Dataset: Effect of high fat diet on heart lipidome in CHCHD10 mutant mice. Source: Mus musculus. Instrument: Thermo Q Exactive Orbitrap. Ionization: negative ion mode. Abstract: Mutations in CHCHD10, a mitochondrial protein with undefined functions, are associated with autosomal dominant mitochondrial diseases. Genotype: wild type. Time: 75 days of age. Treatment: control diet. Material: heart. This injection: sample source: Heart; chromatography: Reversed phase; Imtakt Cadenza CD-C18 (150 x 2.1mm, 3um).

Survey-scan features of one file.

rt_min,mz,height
18.07,899.5639,9.7e4
18.07,640.6247,9.4e4
18.07,208.2083,5.6e4
18.09,863.6015,3.7e5
18.09,1539.0613,2.4e5
18.09,827.5643,2.1e5
18.09,853.5349,1.6e5
18.09,874.5034,1.2e5
18.11,311.1684,2.6e5
18.11,694.9943,2.6e5
18.11,231.9313,1.8e5
18.11,920.4968,1.1e5
18.11,1566.9640,9.6e4
18.13,1514.0543,5.7e5
18.13,1559.1179,3.2e5
18.13,815.5039,1.3e5
18.13,221.1543,8.5e4
18.14,1433.0704,2.2e5
18.14,1488.0437,1.6e5
18.14,1542.0790,1.2e5
18.14,1586.1222,9.5e4
18.16,1524.1002,4.7e5
18.16,785.5085,2.9e5
18.16,1470.0331,2.5e5
18.16,909.5978,2.2e5
18.16,1496.0463,2.0e5
18.16,699.4959,1.7e5
18.16,1466.9718,1.6e5
18.16,904.5680,1.4e5
18.16,807.4876,1.4e5
18.16,806.4776,1.3e5
18.16,1295.8212,1.1e5
18.18,723.5831,2.5e5
18.18,728.5245,1.9e5
18.18,1481.0764,1.6e5
18.18,1266.9839,1.1e5
18.18,1553.1223,9.7e4
18.20,894.5857,4.4e5
18.20,672.4971,3.6e5
18.20,811.5279,2.5e5
